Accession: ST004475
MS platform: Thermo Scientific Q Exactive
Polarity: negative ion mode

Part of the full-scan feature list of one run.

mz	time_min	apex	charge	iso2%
365.267	1.21	1.5e6	-	-
329.249	1.21	9.9e5	1	-
269.249	1.21	4.6e5	-	-
343.285	1.21	4.0e5	-	-
307.264	1.21	3.8e5	-	-
255.233	1.22	4.8e7	1	1
585.510	1.22	4.0e6	1	8
279.233	1.22	3.9e6	1	-
299.026	1.22	2.0e6	-	-
301.217	1.22	1.9e6	1	-
337.236	1.22	1.3e6	-	-
227.202	1.22	4.7e5	-	-
300.026	1.22	3.9e5	-	-
322.185	1.23	2.4e6	1	-
297.243	1.23	1.6e6	1	-
171.103	1.23	1.2e6	1	-
554.346	1.23	8.8e5	1	-
269.212	1.23	8.6e5	1	-
299.259	1.23	8.3e5	-	-
582.377	1.23	6.5e5	1	-
271.228	1.23	6.4e5	-	-
315.254	1.23	4.9e5	-	-
602.346	1.23	4.8e5	-	-
320.169	1.23	4.5e5	-	-
451.214	1.23	4.3e5	1	-
293.176	1.24	2.0e6	1	-
282.153	1.24	1.6e6	1	-
242.122	1.24	1.3e6	-	-
244.138	1.24	9.0e5	-	-
242.176	1.24	6.0e5	-	-
235.170	1.24	6.0e5	-	-
241.039	1.24	4.1e5	-	-
273.134	1.24	4.1e5	-	-
259.119	1.25	1.1e6	1	-
301.166	1.25	4.5e5	-	-
277.129	1.26	6.7e5	1	-
291.145	1.26	4.7e5	-	-
243.123	1.26	4.7e5	-	-
231.087	1.26	4.6e5	-	-
234.976	1.27	1.1e6	-	-
134.866	1.27	9.2e5	-	-
140.964	1.27	8.9e5	-	-
160.935	1.27	7.5e5	-	-
299.006	1.27	6.6e5	-	-
174.992	1.27	5.1e5	-	-
236.971	1.27	4.3e5	-	-
217.003	1.28	7.0e6	1	1
125.900	1.28	1.7e6	-	-
187.097	1.28	7.1e5	-	-
305.023	1.28	4.8e5	-	-
180.923	1.28	4.8e5	-	-
179.038	1.28	4.6e5	-	-
245.103	1.28	4.0e5	-	-
123.902	1.29	4.2e6	-	-
201.025	1.29	2.2e6	1	14
223.020	1.29	2.1e6	1	-
112.986	1.29	1.6e6	-	-
145.051	1.29	1.5e6	1	-
158.939	1.29	1.1e6	-	-
125.899	1.29	1.1e6	-	-
141.071	1.29	9.7e5	-	-
215.092	1.29	7.2e5	-	-
92.975	1.29	6.4e5	-	-
177.077	1.29	6.2e5	-	-
165.019	1.29	5.2e5	-	-
201.077	1.29	5.0e5	-	-
233.103	1.29	4.7e5	-	-
128.035	1.29	4.4e5	-	-
171.066	1.29	4.0e5	-	-
171.958	1.29	3.9e5	-	-
83.025	1.30	6.6e6	1	-
75.008	1.30	3.1e6	-	-
103.040	1.30	9.3e5	-	-
155.874	1.30	8.3e5	-	-
127.897	1.30	6.2e5	-	-
147.947	1.30	6.2e5	-	-
98.025	1.30	4.3e5	-	-
97.066	1.30	3.8e5	-	-
87.009	1.31	1.4e6	-	-
146.908	1.31	7.0e5	-	-
105.017	1.31	6.2e5	-	-
175.061	1.31	4.2e5	-	-
203.092	1.31	3.8e5	-	-
142.020	1.32	3.3e6	-	-
248.023	1.32	1.9e6	-	-
217.976	1.32	1.1e6	-	-
143.021	1.32	6.4e5	-	-
178.815	1.32	6.0e5	-	-
99.926	1.32	5.4e5	-	-
117.056	1.32	5.4e5	-	-
137.024	1.32	4.1e5	-	-
176.817	1.32	4.1e5	-	-
161.082	1.32	3.8e5	-	-
105.989	1.33	1.5e6	-	-
159.066	1.33	1.0e6	1	-
131.071	1.33	4.0e5	-	-
129.019	1.33	3.9e5	-	-
248.997	1.33	3.8e5	-	-
138.020	1.34	1.1e6	-	-
146.966	1.34	7.7e5	-	-
